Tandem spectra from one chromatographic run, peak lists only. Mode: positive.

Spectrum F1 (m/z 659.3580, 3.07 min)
171.1094,16 | 226.1592,31 | 229.1646,36 | 246.1086,25 | 333.1466,29 | 480.7003,24 | 493.7870,15 | 591.1339,15 | 639.3249,18 | 659.3594,100

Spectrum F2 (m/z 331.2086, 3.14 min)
123.0112,3 | 149.0617,15 | 164.0711,3 | 260.0485,5 | 277.2086,3 | 278.0662,3 | 301.1169,5 | 325.0662,5 | 329.1953,12 | 331.2104,100

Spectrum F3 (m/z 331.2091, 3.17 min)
105.0328,4 | 117.9980,2 | 120.0790,2 | 149.0594,12 | 196.0636,2 | 217.1036,2 | 290.1305,3 | 293.1057,2 | 329.1960,3 | 331.2107,100

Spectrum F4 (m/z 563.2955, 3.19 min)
145.0480,10 | 163.0616,17 | 325.1153,14 | 430.3236,11 | 457.2022,21 | 526.7500,19 | 527.2664,18 | 535.7604,100 | 536.2653,41 | 556.7756,23

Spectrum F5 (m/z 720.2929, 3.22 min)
124.0757,18 | 138.0847,10 | 180.1033,100 | 181.1037,18 | 301.1552,15 | 303.1678,97 | 304.1745,38 | 418.1396,14 | 463.0217,12 | 550.8619,14

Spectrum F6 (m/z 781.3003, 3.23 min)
120.0720,14 | 237.0495,13 | 331.1165,13 | 376.1409,15 | 519.2031,16 | 554.2520,14 | 735.0504,13 | 763.2841,22 | 764.2839,14 | 781.2963,100

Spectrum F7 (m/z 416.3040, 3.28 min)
84.0489,8 | 109.1026,15 | 165.1295,9 | 175.1486,12 | 270.0696,9 | 290.1294,10 | 303.1679,9 | 400.2842,12 | 414.2746,20 | 416.3000,100

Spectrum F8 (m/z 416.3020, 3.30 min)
116.0693,7 | 120.0798,8 | 145.1100,6 | 201.1369,6 | 257.9466,6 | 333.9439,6 | 354.8723,6 | 399.2166,9 | 414.2896,13 | 416.3015,100

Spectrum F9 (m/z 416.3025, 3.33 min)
122.1039,7 | 125.1003,8 | 206.1187,7 | 222.8395,10 | 333.2554,7 | 376.0924,7 | 387.0623,7 | 406.7225,8 | 414.2825,10 | 416.3011,100

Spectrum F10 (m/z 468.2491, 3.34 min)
211.1246,19 | 271.1454,7 | 285.1606,19 | 286.1634,13 | 343.1350,6 | 343.1663,14 | 344.1742,100 | 345.1778,17 | 466.2374,24 | 468.2489,76

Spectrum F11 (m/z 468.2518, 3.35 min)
225.1347,7 | 270.1391,5 | 271.1458,5 | 272.1467,7 | 285.1602,17 | 343.1613,15 | 344.1736,99 | 345.1758,19 | 466.2389,29 | 468.2517,100

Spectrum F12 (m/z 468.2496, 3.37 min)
211.1245,14 | 212.1269,7 | 269.1256,8 | 271.1456,11 | 285.1615,37 | 343.1615,22 | 344.1724,98 | 345.1783,30 | 466.2329,14 | 468.2514,100

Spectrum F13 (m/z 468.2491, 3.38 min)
211.1218,12 | 226.1420,8 | 270.1376,10 | 271.1424,9 | 285.1618,41 | 343.1650,11 | 344.1729,100 | 345.1776,19 | 466.2325,16 | 468.2472,56

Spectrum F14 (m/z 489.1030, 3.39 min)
171.0786,18 | 172.0887,26 | 173.0952,39 | 332.0718,19 | 333.0911,63 | 334.0925,24 | 408.7471,14 | 452.4380,10 | 487.2058,10 | 489.0989,100

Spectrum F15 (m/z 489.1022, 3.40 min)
130.0647,5 | 170.0763,8 | 171.0823,14 | 172.0846,10 | 328.1021,5 | 332.0843,15 | 333.0879,18 | 334.0935,21 | 335.1052,5 | 489.1013,100

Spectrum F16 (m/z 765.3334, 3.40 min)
343.1670,8 | 344.1718,5 | 385.1731,12 | 519.1953,100 | 520.1970,33 | 521.2004,6 | 641.2698,7 | 642.2686,6 | 763.3170,20 | 765.3287,28

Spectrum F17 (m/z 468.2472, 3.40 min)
212.1292,11 | 269.1318,12 | 271.1452,14 | 283.1444,8 | 285.1617,36 | 343.1674,21 | 344.1733,100 | 345.1832,13 | 466.2363,16 | 468.2514,57

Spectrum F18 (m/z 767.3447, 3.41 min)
343.1636,9 | 385.1786,13 | 519.1976,100 | 520.2092,20 | 521.2083,9 | 590.2585,7 | 763.3163,7 | 764.3186,9 | 765.3371,81 | 767.3544,68

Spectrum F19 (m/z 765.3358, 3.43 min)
232.2788,4 | 343.1691,15 | 344.1723,4 | 385.1752,6 | 519.1979,100 | 520.1998,23 | 521.2126,12 | 642.2590,4 | 763.3270,23 | 765.3333,62

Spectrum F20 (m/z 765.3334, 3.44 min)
343.1676,30 | 344.1738,11 | 385.1759,17 | 519.1996,100 | 520.1977,50 | 521.1693,7 | 640.2570,8 | 642.2593,8 | 763.3206,25 | 765.3422,75

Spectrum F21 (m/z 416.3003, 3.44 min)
122.0587,9 | 149.1373,10 | 163.1127,12 | 163.1445,10 | 221.1067,9 | 235.1283,18 | 249.1325,9 | 266.0883,10 | 294.1375,48 | 416.3014,100

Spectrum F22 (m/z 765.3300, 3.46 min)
210.1162,8 | 343.1649,27 | 344.1729,21 | 385.1774,7 | 519.1970,100 | 520.2003,33 | 641.2579,7 | 642.2680,8 | 763.3180,14 | 765.3370,61

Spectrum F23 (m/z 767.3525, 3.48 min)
343.1660,35 | 344.1671,9 | 385.1800,8 | 386.1879,8 | 463.1896,8 | 519.1987,100 | 520.1954,19 | 521.1957,9 | 765.3318,66 | 767.3525,30

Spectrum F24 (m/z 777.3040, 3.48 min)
391.8615,8 | 428.2394,8 | 435.8031,8 | 463.1836,100 | 464.1871,31 | 465.1931,13 | 472.2872,10 | 584.6758,11 | 610.2053,11 | 775.3691,9

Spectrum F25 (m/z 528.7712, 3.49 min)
109.1005,10 | 115.0385,9 | 136.9271,9 | 183.0427,10 | 217.1201,11 | 306.0674,9 | 364.9200,13 | 375.0170,9 | 416.3200,10 | 528.7762,100

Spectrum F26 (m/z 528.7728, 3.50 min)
133.0530,11 | 165.1331,10 | 245.1575,11 | 280.0822,10 | 292.9729,10 | 301.1546,10 | 417.3530,10 | 449.7187,12 | 464.1260,16 | 528.7725,100

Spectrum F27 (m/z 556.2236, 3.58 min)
122.0606,4 | 134.1028,3 | 179.0940,3 | 180.1032,75 | 181.1066,12 | 301.0925,3 | 301.1559,100 | 302.1567,22 | 303.1602,6 | 433.1644,3

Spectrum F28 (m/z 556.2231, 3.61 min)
123.0630,4 | 124.0756,9 | 180.1029,100 | 181.1037,7 | 301.1560,54 | 302.1567,15 | 303.1713,51 | 304.1805,9 | 353.2453,3 | 437.2023,4

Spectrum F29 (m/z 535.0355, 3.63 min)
183.9517,9 | 188.0739,14 | 201.9618,7 | 301.9817,7 | 302.9891,46 | 303.9888,5 | 319.9941,7 | 347.9703,5 | 348.9757,30 | 535.0363,100

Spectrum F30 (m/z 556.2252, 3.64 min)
122.0625,3 | 124.0757,7 | 138.0920,3 | 162.0943,2 | 180.1027,100 | 181.1050,12 | 301.1566,42 | 302.1609,6 | 303.1712,68 | 304.1763,8

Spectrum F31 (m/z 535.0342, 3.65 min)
124.0758,12 | 173.1338,14 | 188.0746,15 | 213.9790,11 | 293.9581,13 | 302.9889,46 | 303.9911,20 | 348.9793,38 | 408.4923,11 | 535.0338,100

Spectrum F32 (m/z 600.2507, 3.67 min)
124.0759,8 | 159.0901,3 | 179.1058,3 | 180.1023,100 | 181.1059,17 | 298.0910,3 | 301.1557,57 | 302.1622,11 | 303.1714,90 | 304.1759,26

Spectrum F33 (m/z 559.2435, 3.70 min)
124.0767,12 | 138.0896,2 | 180.1026,100 | 181.1063,9 | 256.0752,2 | 303.1710,87 | 304.1727,16

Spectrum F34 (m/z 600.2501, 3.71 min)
121.0916,3 | 124.0764,11 | 138.0928,3 | 180.1031,84 | 181.1048,14 | 298.0881,3 | 301.1566,4 | 303.1079,3 | 303.1710,100 | 304.1743,18

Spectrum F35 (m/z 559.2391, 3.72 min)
120.0793,3 | 124.0746,4 | 180.1020,100 | 181.1047,12 | 256.0773,3 | 301.1579,4 | 303.1717,100 | 304.1293,3 | 304.1740,17 | 556.1664,4

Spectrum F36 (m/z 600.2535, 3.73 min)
124.0733,6 | 180.1021,73 | 181.1026,10 | 255.1437,8 | 303.1711,100 | 304.1770,16 | 517.2322,5 | 530.1833,5 | 531.5998,6 | 583.2564,6

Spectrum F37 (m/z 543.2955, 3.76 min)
110.0715,19 | 156.0770,100 | 298.1695,21 | 404.2010,18 | 419.2231,65 | 420.2200,26 | 493.3359,24 | 510.3341,66 | 528.3434,59 | 543.3029,38

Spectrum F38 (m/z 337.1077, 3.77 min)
148.0541,4 | 160.9468,4 | 243.0594,5 | 256.0427,6 | 303.9869,4 | 324.1474,9 | 324.6551,5 | 329.1885,4 | 331.2652,4 | 337.1057,100

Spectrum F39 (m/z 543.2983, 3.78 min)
156.0780,46 | 229.1590,13 | 298.1704,24 | 418.2123,28 | 419.2197,69 | 420.2284,18 | 492.3228,12 | 528.3289,13 | 541.2767,19 | 543.3027,100

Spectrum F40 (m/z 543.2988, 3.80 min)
156.0806,16 | 271.1457,26 | 297.1622,17 | 298.1683,38 | 404.2030,18 | 418.2209,15 | 419.2254,45 | 528.3383,12 | 541.2812,30 | 543.2977,100

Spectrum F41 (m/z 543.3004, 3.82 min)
156.0757,28 | 271.1486,18 | 283.1403,13 | 297.1645,16 | 298.1676,26 | 404.1852,15 | 419.2193,82 | 506.9253,13 | 541.2819,36 | 543.2943,100

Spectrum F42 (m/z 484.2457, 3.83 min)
159.1084,9 | 271.1430,8 | 299.1330,16 | 303.1699,12 | 332.1718,10 | 359.1198,8 | 359.1611,100 | 360.1629,24 | 467.3416,11 | 484.2448,33

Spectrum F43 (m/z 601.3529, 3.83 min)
130.0880,22 | 149.0128,12 | 180.1024,31 | 258.0860,13 | 299.1375,17 | 357.1836,26 | 382.9954,12 | 503.3840,100 | 504.3932,23 | 583.3020,15

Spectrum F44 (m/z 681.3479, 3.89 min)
266.1058,43 | 291.1795,16 | 331.1680,30 | 332.1744,16 | 343.1661,100 | 389.1648,18 | 391.1902,15 | 395.1679,28 | 520.2389,17 | 681.3465,17

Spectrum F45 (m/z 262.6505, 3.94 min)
175.1237,15 | 177.0858,35 | 179.0812,21 | 215.1257,16 | 224.1248,60 | 233.1303,22 | 242.1385,100 | 250.1364,21 | 254.1493,14 | 261.1231,47

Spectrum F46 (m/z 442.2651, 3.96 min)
81.0726,7 | 85.0289,11 | 93.0688,5 | 113.0426,6 | 147.1172,6 | 247.1273,8 | 284.1448,7 | 311.1032,6 | 365.1836,7 | 442.2639,100

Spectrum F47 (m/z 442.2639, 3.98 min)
85.0283,10 | 93.0692,3 | 110.8561,3 | 127.0600,3 | 145.1018,3 | 187.1471,4 | 246.0897,3 | 266.9628,3 | 440.7083,3 | 442.2632,100

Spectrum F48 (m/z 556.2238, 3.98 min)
214.1492,7 | 273.1620,11 | 274.1646,6 | 299.1408,8 | 301.1554,100 | 302.1591,21 | 337.2585,8 | 475.3387,5 | 536.3585,5 | 537.3703,6

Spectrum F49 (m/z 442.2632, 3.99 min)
85.0271,4 | 91.0546,4 | 119.0879,4 | 133.1039,5 | 145.1045,7 | 187.1532,4 | 247.1673,3 | 316.1230,4 | 325.1562,3 | 442.2632,100

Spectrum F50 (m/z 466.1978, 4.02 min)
180.1028,7 | 297.1189,9 | 343.1298,11 | 348.0807,9 | 379.2976,12 | 397.3108,10 | 406.1798,16 | 433.3364,9 | 463.3039,8 | 466.1994,100

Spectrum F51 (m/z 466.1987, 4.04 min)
143.0829,13 | 239.1146,14 | 255.2160,15 | 305.1256,16 | 331.1209,13 | 365.1833,13 | 371.2709,14 | 406.1774,19 | 407.1768,15 | 466.1989,100

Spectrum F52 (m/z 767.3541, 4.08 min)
180.1028,56 | 301.1578,37 | 303.1735,100 | 356.1357,51 | 479.2079,26 | 519.1953,44 | 520.2057,34 | 642.2776,21 | 644.2769,32 | 767.3486,30

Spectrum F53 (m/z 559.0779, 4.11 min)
92.0469,13 | 108.0440,14 | 142.9381,10 | 156.0117,100 | 157.0153,13 | 238.1557,10 | 413.2671,10 | 458.3326,25 | 476.3487,21 | 515.2058,11

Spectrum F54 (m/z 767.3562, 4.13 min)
180.1031,100 | 301.1546,49 | 303.1735,49 | 356.1332,48 | 479.1919,28 | 519.1998,64 | 520.2008,26 | 643.2620,25 | 644.2897,37 | 767.3528,36

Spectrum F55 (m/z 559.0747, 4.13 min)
92.0500,24 | 107.0866,19 | 142.9376,18 | 156.0120,100 | 255.1382,15 | 255.2074,17 | 303.1509,19 | 417.2315,14 | 417.8545,13 | 458.3186,16

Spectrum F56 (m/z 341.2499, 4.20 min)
119.0889,16 | 163.0745,21 | 171.1225,13 | 184.0704,12 | 219.0609,11 | 305.2253,12 | 323.1357,15 | 323.2397,16 | 339.1103,18 | 341.2520,100

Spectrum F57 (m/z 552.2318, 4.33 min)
395.2247,37 | 396.2306,10 | 413.2379,64 | 414.2374,26 | 431.2494,18 | 493.1946,34 | 494.1968,12 | 511.2044,37 | 529.2164,100 | 530.2196,37

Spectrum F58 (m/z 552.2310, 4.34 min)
395.2267,22 | 396.2336,10 | 413.2381,52 | 414.2405,14 | 431.2457,23 | 493.1965,10 | 511.2046,45 | 529.2145,100 | 530.2155,19 | 531.2138,11

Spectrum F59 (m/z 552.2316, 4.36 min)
395.2268,18 | 413.2372,44 | 414.2415,9 | 431.2499,21 | 493.1943,21 | 511.2068,28 | 512.2109,11 | 529.2161,100 | 530.2195,28 | 531.2149,11

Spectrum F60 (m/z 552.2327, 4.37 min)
395.2295,33 | 396.2309,10 | 413.2365,46 | 414.2364,16 | 431.2489,19 | 493.1962,35 | 511.2037,31 | 529.2164,100 | 530.2192,29 | 531.2248,12

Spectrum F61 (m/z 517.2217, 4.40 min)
142.9385,100 | 143.9384,6 | 144.9361,10 | 160.9510,12 | 162.1095,10 | 201.1293,5 | 207.0463,4 | 330.0807,5 | 357.2823,5 | 517.2232,48

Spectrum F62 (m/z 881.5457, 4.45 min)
239.1758,16 | 253.1970,23 | 349.2919,20 | 355.2691,32 | 373.2726,40 | 385.3106,100 | 386.3167,18 | 403.3263,81 | 404.3284,38 | 409.3052,38

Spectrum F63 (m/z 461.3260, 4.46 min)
145.0956,5 | 239.1149,5 | 396.0806,6 | 409.2726,11 | 449.3116,8 | 458.3101,9 | 458.7744,8 | 458.8041,8 | 459.0052,5 | 461.3204,100

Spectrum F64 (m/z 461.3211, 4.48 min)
126.0247,14 | 212.1326,7 | 221.1257,6 | 229.1371,8 | 277.1707,7 | 436.0504,9 | 442.0607,7 | 452.2137,7 | 459.2264,10 | 461.3245,100

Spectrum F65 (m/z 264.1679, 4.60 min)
183.0893,15 | 215.1176,36 | 224.1253,35 | 228.1479,22 | 233.1280,34 | 242.1375,100 | 245.1504,13 | 251.1439,17 | 255.1600,41 | 264.1679,29

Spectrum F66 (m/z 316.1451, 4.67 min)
122.0612,8 | 124.0778,14 | 138.0948,8 | 149.0609,21 | 180.1031,100 | 181.1052,23 | 222.0467,21 | 240.0549,31 | 258.0659,14 | 303.1710,21

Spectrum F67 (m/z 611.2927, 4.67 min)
180.1016,30 | 202.0844,65 | 301.1535,15 | 303.1711,34 | 311.1380,48 | 313.1535,100 | 323.1353,31 | 325.1530,47 | 383.3351,16 | 490.2307,20

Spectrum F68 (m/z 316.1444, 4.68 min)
121.0880,9 | 124.0743,13 | 149.0606,19 | 180.1032,100 | 181.1078,7 | 240.0561,7 | 258.0665,17 | 302.1614,7 | 303.1683,15 | 316.1489,13

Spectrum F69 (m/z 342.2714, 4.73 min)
85.0275,59 | 95.0891,8 | 129.0363,7 | 180.1002,5 | 181.1539,6 | 222.0462,5 | 240.2320,6 | 283.1936,12 | 331.6960,5 | 342.2679,100

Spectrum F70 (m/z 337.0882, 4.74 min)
180.1041,100 | 213.1345,25 | 240.0551,27 | 258.0602,18 | 278.1436,19 | 295.1197,19 | 301.1566,57 | 303.1828,44 | 316.0996,20 | 316.1438,37

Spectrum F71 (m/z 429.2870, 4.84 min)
144.0954,8 | 148.0035,8 | 211.1238,9 | 215.1791,13 | 224.1519,8 | 227.1721,11 | 411.2893,16 | 412.3056,12 | 413.3073,78 | 429.2825,100

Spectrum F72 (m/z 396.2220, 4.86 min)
132.0127,16 | 133.0998,15 | 187.1414,16 | 220.0705,13 | 253.1266,11 | 275.1921,16 | 337.2031,15 | 350.2068,20 | 370.0850,11 | 396.2220,100

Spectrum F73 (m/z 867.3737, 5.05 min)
202.1166,6 | 361.0754,7 | 437.1819,10 | 453.1714,100 | 454.1828,16 | 455.1654,11 | 620.6584,8 | 656.4382,6 | 692.2422,6 | 723.0727,8

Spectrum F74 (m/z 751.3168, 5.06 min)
299.1383,12 | 301.1607,6 | 408.1560,5 | 435.8071,6 | 437.1961,100 | 438.2018,26 | 439.2054,8 | 489.7707,6 | 508.9802,5 | 706.5190,5

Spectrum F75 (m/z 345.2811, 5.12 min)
85.0284,100 | 86.0314,5 | 144.1026,13 | 183.1532,3 | 183.1797,5 | 201.1820,3 | 285.2064,27 | 286.2120,8 | 325.2633,5 | 345.2856,57

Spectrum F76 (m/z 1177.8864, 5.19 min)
275.2052,3 | 339.2690,4 | 357.2807,100 | 358.2849,24 | 359.2833,4 | 375.2899,11 | 376.2929,3 | 785.5944,34 | 786.5967,16 | 787.5980,5

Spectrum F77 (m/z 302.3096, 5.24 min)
102.0915,10 | 125.0424,11 | 184.0715,10 | 197.9887,13 | 202.9961,12 | 222.1105,10 | 266.1686,9 | 269.0458,16 | 273.1096,10 | 302.3092,100

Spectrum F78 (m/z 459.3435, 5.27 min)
180.1044,12 | 363.8225,12 | 411.1569,10 | 424.2983,11 | 444.3579,10 | 456.3400,13 | 456.8436,22 | 457.2248,19 | 457.3275,11 | 459.3425,100

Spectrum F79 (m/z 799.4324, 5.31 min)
145.0505,20 | 201.0775,22 | 219.0912,13 | 239.2464,20 | 313.2814,28 | 339.2916,15 | 341.2674,14 | 457.3201,20 | 467.5457,11 | 799.4380,100

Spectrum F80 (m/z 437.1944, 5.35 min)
85.0266,10 | 115.9643,10 | 119.0870,12 | 121.0996,13 | 235.2071,13 | 299.2564,13 | 303.1203,18 | 331.0308,10 | 386.1406,11 | 437.2006,100

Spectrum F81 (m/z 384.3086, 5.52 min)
85.0293,34 | 95.0895,14 | 110.1020,11 | 133.0900,12 | 216.9246,10 | 232.9979,13 | 331.0186,11 | 338.2613,14 | 382.2957,31 | 384.3134,100

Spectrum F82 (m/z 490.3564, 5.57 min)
85.0301,5 | 135.1103,4 | 151.1517,5 | 217.0802,6 | 419.1657,6 | 437.1837,6 | 460.6936,4 | 487.2826,6 | 488.2668,6 | 490.3550,100

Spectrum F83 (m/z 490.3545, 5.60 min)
85.0274,15 | 103.0387,5 | 164.1311,5 | 312.2276,6 | 401.2942,6 | 419.1819,9 | 424.4642,6 | 442.2057,7 | 470.5151,5 | 490.3557,100

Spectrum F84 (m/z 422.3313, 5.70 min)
85.0274,13 | 95.0845,15 | 107.0887,9 | 121.1025,14 | 265.0133,9 | 335.2533,13 | 402.0089,13 | 416.2321,9 | 420.3130,16 | 422.3298,100

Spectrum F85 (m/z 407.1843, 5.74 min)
85.0296,9 | 143.1143,7 | 229.0625,8 | 235.1338,8 | 252.9147,8 | 285.8895,8 | 363.1733,8 | 366.1439,12 | 405.2490,8 | 407.1884,100

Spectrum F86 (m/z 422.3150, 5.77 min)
85.0095,77 | 95.0906,94 | 129.0697,94 | 147.0807,77 | 216.9230,100 | 223.0650,97 | 320.1123,100 | 353.2058,80 | 389.3181,86 | 407.3329,89

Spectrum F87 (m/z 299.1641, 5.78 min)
252.2645,20 | 254.2820,12 | 265.2523,13 | 266.2981,11 | 270.2784,35 | 271.2821,10 | 277.9970,10 | 279.2312,9 | 282.2785,64 | 299.1620,100

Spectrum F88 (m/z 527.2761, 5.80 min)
142.9393,100 | 160.9518,7 | 184.0753,13 | 185.1362,7 | 335.0292,7 | 341.3104,15 | 405.2243,7 | 483.0861,7 | 524.3713,7 | 527.2713,8

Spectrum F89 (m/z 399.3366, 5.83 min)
85.0293,100 | 86.0326,4 | 95.0905,3 | 109.0672,3 | 121.1001,4 | 144.1012,8 | 219.2115,4 | 226.1841,3 | 339.2533,10 | 397.2966,7

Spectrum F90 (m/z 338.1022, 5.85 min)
77.0230,95 | 111.1184,67 | 184.0490,67 | 228.0766,100 | 273.7043,92 | 287.9373,82 | 288.9410,77 | 308.3040,72 | 310.1612,74 | 315.0269,77

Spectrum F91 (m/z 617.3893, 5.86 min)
228.9110,18 | 247.9342,21 | 267.9358,31 | 269.9410,18 | 287.9471,18 | 331.9572,23 | 393.9757,38 | 477.9902,33 | 540.0011,22 | 617.3897,100

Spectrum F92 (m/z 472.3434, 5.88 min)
85.0272,20 | 95.0872,20 | 109.0985,22 | 119.0847,13 | 201.0875,11 | 368.1741,12 | 411.2495,12 | 433.0453,12 | 470.3290,61 | 472.3477,100

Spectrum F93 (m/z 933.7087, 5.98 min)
224.0696,7 | 261.1045,11 | 337.2045,41 | 343.2249,7 | 355.2172,100 | 356.2225,16 | 373.2274,13 | 635.4586,94 | 636.4600,35 | 637.4573,16

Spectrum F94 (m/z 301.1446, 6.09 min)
85.0288,8 | 96.0913,8 | 154.9438,9 | 183.9474,9 | 247.1345,9 | 276.1664,12 | 282.2793,8 | 291.1187,9 | 299.1913,10 | 301.1431,100

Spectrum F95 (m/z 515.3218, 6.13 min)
86.1005,3 | 104.1076,20 | 146.9830,7 | 313.2740,7 | 331.2210,3 | 459.2475,26 | 460.2507,4 | 513.2795,3 | 513.8177,5 | 515.3217,100

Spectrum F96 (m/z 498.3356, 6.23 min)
86.0975,4 | 104.1071,29 | 125.0012,8 | 184.0746,95 | 185.0777,5 | 313.2757,4 | 478.3310,7 | 496.3431,100

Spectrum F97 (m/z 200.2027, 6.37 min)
76.9262,4 | 83.0868,10 | 84.0824,11 | 84.9712,6 | 97.0998,4 | 114.9728,6 | 150.9695,4 | 159.9512,7 | 164.1027,4 | 200.2042,100

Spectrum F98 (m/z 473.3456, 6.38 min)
79.0513,6 | 107.0874,9 | 117.0907,13 | 132.0147,11 | 227.2409,8 | 339.2197,9 | 368.3968,6 | 429.2441,6 | 471.3268,7 | 473.3478,100

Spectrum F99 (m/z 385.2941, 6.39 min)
167.1526,5 | 209.1441,5 | 261.0502,6 | 292.7037,5 | 294.3363,5 | 323.2601,6 | 339.2221,5 | 345.2323,6 | 347.1646,6 | 385.2958,100

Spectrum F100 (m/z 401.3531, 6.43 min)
85.0281,100 | 86.0337,6 | 109.0967,3 | 144.1024,7 | 151.0811,2 | 239.2327,3 | 341.2731,28 | 399.2670,3 | 399.3119,10 | 401.3490,98

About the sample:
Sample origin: Homo sapiens
Instrument: impact
Material: feces
Extract: ethanol-water (9:1)
Method: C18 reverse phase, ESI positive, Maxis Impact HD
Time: day 2
Clinical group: healthy
Study: Malawi Legume Study
Accession: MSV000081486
